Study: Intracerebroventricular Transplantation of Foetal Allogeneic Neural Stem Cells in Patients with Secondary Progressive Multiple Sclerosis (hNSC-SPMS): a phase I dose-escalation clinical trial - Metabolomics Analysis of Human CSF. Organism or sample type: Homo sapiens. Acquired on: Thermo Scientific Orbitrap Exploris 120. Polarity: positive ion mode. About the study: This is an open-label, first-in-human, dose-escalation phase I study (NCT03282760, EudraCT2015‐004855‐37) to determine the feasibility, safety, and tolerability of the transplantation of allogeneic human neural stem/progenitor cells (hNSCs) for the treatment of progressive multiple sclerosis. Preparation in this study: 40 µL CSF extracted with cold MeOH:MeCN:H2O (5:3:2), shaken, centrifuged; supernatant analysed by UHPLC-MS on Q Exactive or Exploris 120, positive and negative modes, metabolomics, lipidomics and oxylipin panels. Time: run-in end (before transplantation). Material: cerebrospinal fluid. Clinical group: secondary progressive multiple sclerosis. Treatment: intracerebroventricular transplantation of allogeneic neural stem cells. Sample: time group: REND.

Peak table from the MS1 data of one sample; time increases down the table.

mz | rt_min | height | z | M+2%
142.9665 | 0.87 | 6.8e4 | - | -
128.9509 | 0.87 | 5.6e4 | - | -
113.0711 | 0.87 | 5.4e4 | - | -
190.9875 | 0.87 | 1.1e5 | - | -
193.9300 | 0.87 | 7.0e4 | - | -
160.9644 | 0.89 | 1.1e5 | - | -
137.9875 | 0.89 | 9.3e4 | - | -
170.9817 | 0.89 | 5.8e4 | - | -
186.9562 | 0.89 | 5.2e4 | - | -
204.1230 | 0.89 | 4.9e5 | - | -
132.5120 | 0.89 | 1.2e5 | - | -
173.0420 | 0.89 | 6.6e5 | - | -
250.9849 | 0.89 | 8.6e4 | - | -
144.0199 | 0.89 | 7.3e4 | - | -
140.9872 | 0.90 | 1.1e5 | - | -
230.9825 | 0.90 | 9.0e4 | - | -
135.0030 | 0.90 | 8.9e4 | - | -
299.0793 | 0.90 | 6.0e4 | - | -
211.0689 | 0.90 | 5.6e4 | - | -
166.0723 | 0.90 | 1.4e5 | - | -
397.0065 | 0.90 | 8.3e4 | - | -
175.0237 | 0.91 | 7.1e5 | 1 | -
230.9901 | 0.91 | 6.2e5 | - | -
147.0288 | 0.91 | 5.9e5 | - | -
193.0343 | 0.91 | 5.5e5 | - | -
285.9848 | 0.91 | 5.2e5 | - | -
212.0077 | 0.91 | 4.1e5 | - | -
157.0132 | 0.91 | 3.7e5 | - | -
159.0277 | 0.91 | 3.5e5 | - | -
373.0981 | 0.91 | 3.1e5 | - | -
262.1285 | 0.91 | 2.9e5 | - | -
247.1289 | 0.91 | 2.9e5 | - | -
409.0195 | 0.91 | 2.8e5 | - | -
460.9627 | 0.91 | 2.6e5 | - | -
429.0252 | 0.91 | 2.2e5 | - | -
152.0473 | 0.91 | 2.0e5 | - | -
133.0319 | 0.91 | 2.0e5 | - | -
139.0026 | 0.91 | 2.0e5 | - | -
233.9821 | 0.91 | 1.9e5 | - | -
292.9591 | 0.91 | 1.9e5 | - | -
476.3220 | 0.91 | 1.8e5 | 1 | -
229.1547 | 0.91 | 1.5e5 | - | -
282.9303 | 0.91 | 1.5e5 | - | -
307.0241 | 0.91 | 1.4e5 | - | -
239.9942 | 0.91 | 1.3e5 | - | -
284.1340 | 0.91 | 1.3e5 | - | -
144.4937 | 0.91 | 1.3e5 | - | -
225.9797 | 0.91 | 1.2e5 | - | -
153.4990 | 0.91 | 1.2e5 | - | -
137.5241 | 0.91 | 1.1e5 | - | -
684.9272 | 0.91 | 9.9e4 | - | -
154.5181 | 0.91 | 8.5e4 | - | -
286.9833 | 0.91 | 8.4e4 | - | -
224.1281 | 0.91 | 7.7e4 | - | -
491.8923 | 0.91 | 7.7e4 | - | -
297.9713 | 0.91 | 7.6e4 | - | -
256.1027 | 0.91 | 7.6e4 | - | -
290.9783 | 0.91 | 7.0e4 | - | -
153.0407 | 0.91 | 9.1e5 | 1 | -
335.9775 | 0.91 | 5.6e5 | - | -
236.9982 | 0.91 | 4.2e5 | - | -
436.9854 | 0.91 | 2.7e5 | - | -
113.0348 | 0.91 | 2.6e5 | - | -
246.9534 | 0.91 | 2.4e5 | - | -
291.9760 | 0.91 | 1.9e5 | - | -
145.5128 | 0.91 | 1.9e5 | - | -
205.0287 | 0.91 | 1.7e5 | - | -
293.2435 | 0.91 | 1.5e5 | - | -
295.9743 | 0.91 | 1.4e5 | - | -
306.9859 | 0.91 | 1.4e5 | - | -
245.0768 | 0.91 | 1.3e5 | - | -
269.9696 | 0.91 | 1.2e5 | - | -
328.9834 | 0.91 | 9.8e4 | - | -
291.9877 | 0.91 | 9.5e4 | - | -
262.9979 | 0.91 | 8.7e4 | - | -
344.9210 | 0.91 | 8.2e4 | - | -
157.0208 | 0.91 | 8.1e4 | - | -
157.0859 | 0.91 | 7.8e4 | - | -
427.0171 | 0.91 | 7.6e4 | - | -
305.9673 | 0.91 | 7.6e4 | - | -
125.0711 | 0.91 | 7.0e4 | - | -
202.0291 | 0.91 | 5.6e4 | - | -
242.9825 | 0.92 | 8.6e5 | 1 | -
145.0496 | 0.92 | 7.5e5 | - | -
84.0445 | 0.92 | 5.1e5 | - | -
250.0380 | 0.92 | 2.6e5 | - | -
136.0758 | 0.92 | 2.3e5 | - | -
219.9665 | 0.92 | 1.6e5 | - | -
375.9963 | 0.92 | 1.4e5 | - | -
174.0342 | 0.92 | 7.9e4 | - | -
201.9557 | 0.92 | 7.4e4 | - | -
133.0496 | 0.92 | 6.9e4 | - | -
240.9872 | 0.92 | 6.8e4 | - | -
133.5148 | 0.92 | 2.1e5 | - | -
260.9724 | 0.92 | 1.8e5 | - | -
229.9747 | 0.92 | 1.6e5 | - | -
314.2771 | 0.92 | 1.6e5 | - | -
268.1041 | 0.92 | 9.7e4 | - | -
147.0441 | 0.92 | 9.1e4 | - | -
184.0580 | 0.92 | 8.7e4 | - | -
123.0442 | 0.92 | 8.4e4 | - | -
271.0012 | 0.92 | 8.2e4 | - | -
140.9958 | 0.92 | 6.4e4 | - | -
261.0581 | 0.93 | 4.4e5 | 1 | -
162.0761 | 0.93 | 1.4e5 | - | -
154.0475 | 0.93 | 1.2e5 | - | -
171.1128 | 0.93 | 1.1e5 | - | -
594.1583 | 0.93 | 9.7e4 | - | -
229.0319 | 0.93 | 9.5e4 | - | -
90.5071 | 0.93 | 2.7e5 | - | -
205.0505 | 0.93 | 8.7e4 | - | -
225.0604 | 0.93 | 8.6e4 | - | -
353.2663 | 0.93 | 8.4e4 | - | -
71.0290 | 0.93 | 6.3e4 | - | -
446.1196 | 0.94 | 1.9e5 | - | -
86.0601 | 0.94 | 6.6e4 | - | -
305.0980 | 0.94 | 6.6e5 | 1 | -
205.0641 | 0.94 | 1.5e5 | - | -
172.9770 | 0.94 | 8.0e5 | 1 | -
327.0800 | 0.94 | 2.7e5 | - | -
148.0605 | 0.94 | 1.4e5 | - | -
359.0173 | 0.94 | 8.7e4 | - | -
189.0175 | 0.94 | 8.4e4 | - | -
508.1887 | 0.94 | 7.3e4 | - | -
87.0918 | 0.95 | 7.0e4 | - | -
429.0888 | 0.95 | 5.5e4 | - | -
101.0111 | 0.95 | 5.3e4 | - | -
200.5255 | 0.95 | 1.1e5 | - | -
120.0890 | 0.95 | 5.2e4 | - | -
107.0199 | 0.96 | 1.2e5 | - | -
190.9875 | 0.96 | 9.8e4 | - | -
301.9957 | 0.96 | 5.3e4 | - | -
173.0807 | 0.97 | 6.7e4 | - | -
90.5071 | 0.98 | 3.4e5 | - | -
223.0637 | 0.98 | 7.7e5 | - | -
313.2738 | 0.98 | 7.4e5 | - | -
121.0649 | 0.98 | 3.8e5 | - | -
359.3157 | 0.99 | 3.5e5 | - | -
327.2531 | 0.99 | 6.5e4 | - | -
86.0966 | 1.00 | 7.1e5 | 1 | -
120.0809 | 1.00 | 2.5e5 | - | -
630.1923 | 1.00 | 6.0e4 | - | -
119.0295 | 1.01 | 9.6e4 | - | -
90.5071 | 1.02 | 3.2e5 | - | -
448.2907 | 1.02 | 3.3e5 | 1 | -
132.0657 | 1.03 | 1.2e5 | - | -
149.0449 | 1.03 | 1.1e5 | - | -
239.0114 | 1.03 | 6.5e4 | - | -
197.9848 | 1.04 | 4.3e5 | - | -
257.2111 | 1.04 | 7.1e4 | - | -
174.9567 | 1.04 | 5.4e4 | - | -
87.5056 | 1.04 | 5.1e4 | - | -
217.0343 | 1.04 | 5.1e4 | - | -
99.5141 | 1.05 | 7.6e4 | - | -
244.9981 | 1.05 | 7.7e4 | - | -
88.0043 | 1.06 | 6.5e4 | - | -
200.0004 | 1.06 | 1.3e5 | - | -
196.1543 | 1.07 | 7.0e4 | - | -
221.9821 | 1.07 | 5.9e4 | - | -
173.0784 | 1.07 | 7.4e5 | 1 | -
151.0965 | 1.07 | 2.2e5 | - | -
218.1387 | 1.07 | 8.3e4 | - | -
129.0547 | 1.07 | 7.6e4 | - | -
90.5071 | 1.08 | 3.6e5 | - | -
465.1271 | 1.08 | 1.8e5 | - | -
112.0181 | 1.08 | 4.2e5 | - | -
167.0554 | 1.09 | 1.9e5 | - | -
119.0294 | 1.09 | 7.9e4 | - | -
98.0162 | 1.09 | 6.3e4 | - | -
167.9986 | 1.09 | 8.3e4 | - | -
360.3190 | 1.10 | 9.5e4 | - | -
153.0659 | 1.10 | 2.3e5 | - | -
107.0199 | 1.10 | 1.4e5 | - | -
464.1304 | 1.11 | 2.6e5 | - | -
129.0660 | 1.12 | 9.6e4 | - | -
194.0424 | 1.12 | 5.6e4 | - | -
90.5071 | 1.12 | 3.1e5 | - | -
270.2145 | 1.12 | 6.1e4 | - | -
232.9801 | 1.13 | 3.5e5 | - | -
269.1384 | 1.13 | 1.1e5 | - | -
204.0267 | 1.13 | 1.0e5 | - | -
101.0600 | 1.13 | 5.9e4 | - | -
176.0318 | 1.13 | 5.8e4 | - | -
90.5260 | 1.13 | 8.5e5 | - | -
112.5198 | 1.13 | 5.6e4 | - | -
119.0294 | 1.14 | 9.8e4 | - | -
185.0807 | 1.14 | 6.7e4 | - | -
116.0528 | 1.14 | 1.7e5 | - | -
217.9566 | 1.14 | 1.0e5 | - | -
81.5206 | 1.15 | 2.8e5 | - | -
100.1123 | 1.15 | 6.1e4 | - | -
113.0295 | 1.15 | 6.9e4 | - | -
98.0161 | 1.15 | 6.7e4 | - | -
115.9642 | 1.17 | 1.6e5 | - | -
101.0199 | 1.18 | 6.1e4 | - | -
234.9471 | 1.18 | 1.6e5 | - | -
224.0632 | 1.19 | 1.2e5 | - | -
267.2683 | 1.19 | 6.3e4 | - | -
90.5071 | 1.19 | 3.6e5 | - | -
463.1308 | 1.20 | 8.6e5 | - | -
98.0161 | 1.20 | 7.7e4 | - | -
68.9935 | 1.21 | 4.4e5 | - | -
100.0141 | 1.21 | 1.4e5 | - | -
119.5280 | 1.21 | 8.3e4 | - | -
173.0803 | 1.22 | 5.2e4 | - | -
90.5071 | 1.22 | 3.0e5 | - | -
115.0391 | 1.23 | 1.1e5 | - | -
87.0442 | 1.23 | 9.3e4 | - | -
100.0114 | 1.23 | 2.6e5 | - | -
147.0553 | 1.23 | 8.6e4 | - | -
91.0277 | 1.23 | 5.4e4 | - | -
243.1955 | 1.24 | 6.1e4 | - | -
119.0294 | 1.25 | 9.6e4 | - | -
68.9935 | 1.25 | 4.5e5 | - | -
91.0060 | 1.25 | 6.1e4 | - | -
466.1277 | 1.25 | 5.9e4 | - | -
456.1682 | 1.26 | 8.7e4 | - | -
90.5071 | 1.27 | 3.5e5 | - | -
98.0162 | 1.27 | 7.8e4 | - | -
170.0964 | 1.27 | 1.7e5 | - | -
119.0295 | 1.27 | 1.3e5 | - | -
113.5281 | 1.27 | 7.8e4 | - | -
145.0353 | 1.28 | 5.9e4 | - | -
255.2319 | 1.28 | 3.4e5 | - | -
79.0179 | 1.29 | 2.1e5 | - | -
148.9770 | 1.29 | 2.0e5 | - | -
303.2530 | 1.29 | 8.7e4 | - | -
187.0965 | 1.29 | 6.7e4 | - | -
234.9566 | 1.29 | 5.8e4 | - | -
116.5243 | 1.29 | 5.6e4 | - | -
341.3051 | 1.30 | 1.3e5 | - | -
101.5090 | 1.30 | 1.2e5 | - | -
100.0395 | 1.30 | 6.0e4 | - | -
115.0173 | 1.30 | 5.3e4 | - | -
158.0029 | 1.30 | 4.0e5 | - | -
369.3516 | 1.30 | 1.1e5 | - | -
176.0134 | 1.30 | 8.6e4 | - | -
629.1956 | 1.30 | 8.6e4 | - | -
87.5048 | 1.30 | 5.2e4 | - | -
269.2475 | 1.30 | 5.5e4 | - | -
367.1500 | 1.31 | 6.7e4 | - | -
119.0857 | 1.32 | 4.7e5 | - | -
405.2385 | 1.32 | 1.7e5 | - | -
88.0043 | 1.32 | 5.6e4 | - | -
299.0618 | 1.32 | 1.0e5 | - | -
148.0185 | 1.32 | 6.0e4 | - | -
282.9104 | 1.33 | 6.4e4 | - | -
70.0125 | 1.33 | 1.5e5 | - | -
143.0396 | 1.33 | 1.0e5 | - | -
257.2475 | 1.34 | 7.5e4 | - | -
298.2458 | 1.34 | 5.5e4 | - | -
119.0294 | 1.34 | 8.6e4 | - | -
334.8719 | 1.34 | 5.3e4 | - | -
90.5071 | 1.35 | 3.5e5 | - | -
162.9981 | 1.35 | 5.2e4 | - | -
391.0913 | 1.35 | 1.0e5 | - | -
84.0809 | 1.35 | 1.0e5 | - | -
87.5056 | 1.35 | 5.3e4 | - | -
99.5313 | 1.36 | 1.1e5 | - | -
101.0963 | 1.37 | 1.9e5 | - | -
101.0118 | 1.37 | 6.5e4 | - | -
90.5071 | 1.38 | 3.6e5 | - | -
119.0294 | 1.38 | 9.3e4 | - | -
131.9037 | 1.38 | 6.2e4 | - | -
343.2116 | 1.38 | 3.3e5 | - | -
99.5141 | 1.38 | 8.1e4 | - | -
129.9790 | 1.38 | 6.2e4 | - | -
161.9696 | 1.38 | 6.1e4 | - | -
298.0816 | 1.39 | 7.5e4 | - | -
86.0064 | 1.39 | 9.9e4 | - | -
555.1764 | 1.39 | 8.3e4 | - | -
154.9669 | 1.39 | 8.9e4 | - | -
113.0295 | 1.39 | 6.4e4 | - | -
108.5177 | 1.41 | 8.5e4 | - | -
78.9990 | 1.42 | 8.2e4 | - | -
259.8943 | 1.42 | 5.4e4 | - | -
130.9046 | 1.42 | 5.2e4 | - | -
100.5101 | 1.43 | 8.9e5 | - | -
341.2687 | 1.43 | 1.0e5 | - | -
184.4854 | 1.43 | 5.2e4 | - | -
239.2370 | 1.43 | 1.4e5 | 1 | -
595.1375 | 1.43 | 7.5e4 | - | -
130.0080 | 1.44 | 9.8e4 | - | -
537.1498 | 1.44 | 6.9e4 | - | -
184.9855 | 1.45 | 3.1e5 | - | -
142.9591 | 1.45 | 9.5e4 | - | -
119.0295 | 1.45 | 9.3e4 | - | -
83.0376 | 1.45 | 5.9e4 | - | -
151.9497 | 1.45 | 1.8e5 | - | -
284.2665 | 1.45 | 8.4e4 | - | -
256.2635 | 1.46 | 1.9e5 | - | -
362.2255 | 1.46 | 8.1e4 | - | -
282.2792 | 1.46 | 7.3e4 | - | -
100.0759 | 1.46 | 8.2e5 | - | -
265.2526 | 1.46 | 1.0e5 | - | -
120.0809 | 1.47 | 4.4e5 | - | -
480.1573 | 1.47 | 9.8e4 | - | -
279.2319 | 1.47 | 8.0e4 | - | -
167.0896 | 1.47 | 3.5e5 | - | -
90.5071 | 1.47 | 3.2e5 | - | -
186.9810 | 1.48 | 1.1e5 | - | -
173.0808 | 1.48 | 6.7e4 | - | -
159.9647 | 1.48 | 6.0e4 | - | -
263.2370 | 1.48 | 7.1e4 | - | -
171.1016 | 1.48 | 5.1e4 | - | -
119.0294 | 1.48 | 8.7e4 | - | -
175.0899 | 1.48 | 8.2e4 | - | -
117.5302 | 1.48 | 7.1e4 | - | -
120.0237 | 1.48 | 6.8e4 | - | -
77.0011 | 1.49 | 6.4e4 | - | -
211.9406 | 1.49 | 5.8e4 | - | -
98.0160 | 1.50 | 7.7e4 | - | -
173.0807 | 1.50 | 6.3e4 | - | -
83.0856 | 1.50 | 5.3e4 | - | -
180.9898 | 1.51 | 2.2e5 | - | -
90.5071 | 1.51 | 3.1e5 | - | -
119.0295 | 1.51 | 1.4e5 | - | -
113.0295 | 1.51 | 5.9e4 | - | -
112.5279 | 1.52 | 5.6e5 | - | -
193.9300 | 1.52 | 9.5e4 | - | -
88.0043 | 1.52 | 5.7e4 | - | -
101.0112 | 1.52 | 6.4e4 | - | -
556.1731 | 1.52 | 6.4e4 | - | -
297.0825 | 1.52 | 3.9e5 | - | -
90.5071 | 1.52 | 3.5e5 | - | -
98.0160 | 1.53 | 6.3e4 | - | -
283.2632 | 1.53 | 3.5e5 | - | -
183.9856 | 1.53 | 8.0e4 | - | -
171.1016 | 1.53 | 5.3e4 | - | -
300.2614 | 1.54 | 6.9e4 | - | -
87.5056 | 1.54 | 6.9e4 | - | -
99.0108 | 1.55 | 2.3e5 | - | -
87.0806 | 1.55 | 2.3e5 | - | -
276.8967 | 1.55 | 8.0e4 | - | -
188.0005 | 1.55 | 1.0e5 | - | -
125.5356 | 1.55 | 5.5e4 | - | -
126.0551 | 1.56 | 1.2e5 | - | -
149.9528 | 1.56 | 3.1e5 | - | -
389.1120 | 1.56 | 1.5e5 | - | -
143.9590 | 1.56 | 6.0e4 | - | -
90.5071 | 1.57 | 3.6e5 | - | -
167.9634 | 1.57 | 1.1e5 | - | -
153.9485 | 1.57 | 1.3e5 | - | -
98.0163 | 1.57 | 7.6e4 | - | -
172.0185 | 1.57 | 5.7e4 | - | -
157.9738 | 1.58 | 9.2e4 | - | -
86.5056 | 1.58 | 5.1e4 | - | -
173.0808 | 1.59 | 6.7e4 | - | -
140.9618 | 1.59 | 6.8e4 | - | -
241.2162 | 1.59 | 6.8e4 | - | -
197.0008 | 1.59 | 5.8e4 | - | -
130.9665 | 1.60 | 1.8e5 | - | -
119.0294 | 1.60 | 8.1e4 | - | -
143.9589 | 1.60 | 5.7e4 | - | -
304.8915 | 1.60 | 6.5e4 | - | -
176.9719 | 1.61 | 2.6e5 | - | -
299.2581 | 1.61 | 3.1e5 | - | -
234.1319 | 1.61 | 5.9e4 | - | -
285.2060 | 1.61 | 5.5e4 | - | -
142.9619 | 1.61 | 1.2e5 | - | -
99.0443 | 1.61 | 1.2e5 | - | -
237.2213 | 1.61 | 1.2e5 | - | -
119.0294 | 1.61 | 8.2e4 | - | -
139.9880 | 1.61 | 5.5e4 | - | -
155.1067 | 1.62 | 8.1e4 | - | -
171.9930 | 1.62 | 2.5e5 | - | -
99.5143 | 1.62 | 6.8e4 | - | -
628.1952 | 1.63 | 1.7e5 | - | -
156.9660 | 1.63 | 9.4e4 | - | -
112.5197 | 1.63 | 6.0e4 | - | -
121.0649 | 1.64 | 3.5e5 | - | -
169.9603 | 1.64 | 6.8e4 | - | -
109.1014 | 1.64 | 5.7e4 | - | -
331.9154 | 1.64 | 5.6e4 | - | -
139.9633 | 1.65 | 2.4e5 | - | -
200.9722 | 1.65 | 2.2e5 | - | -
183.9885 | 1.65 | 2.0e5 | - | -
101.0118 | 1.65 | 7.2e4 | - | -
305.8994 | 1.65 | 7.1e4 | - | -
114.9717 | 1.65 | 1.1e5 | - | -
281.2475 | 1.66 | 1.6e5 | 1 | -
98.0138 | 1.66 | 4.3e5 | - | -
90.5071 | 1.66 | 3.5e5 | - | -
199.9879 | 1.66 | 1.7e5 | - | -
127.0391 | 1.66 | 3.3e5 | - | -
178.9749 | 1.66 | 7.0e4 | - | -
159.9648 | 1.66 | 5.5e4 | - | -
158.1539 | 1.67 | 6.5e4 | - | -
204.9668 | 1.67 | 5.8e4 | - | -
119.0295 | 1.68 | 8.3e4 | - | -
157.0859 | 1.69 | 8.0e4 | - | -
173.0805 | 1.69 | 5.5e4 | - | -
103.0392 | 1.70 | 2.1e5 | - | -
256.2352 | 1.70 | 7.7e4 | - | -
441.1886 | 1.70 | 9.2e4 | - | -
215.0162 | 1.71 | 1.3e5 | - | -
174.1277 | 1.71 | 9.3e4 | - | -
143.9590 | 1.71 | 6.5e4 | - | -
113.0599 | 1.71 | 7.8e4 | - | -
135.0805 | 1.71 | 5.3e4 | - | -
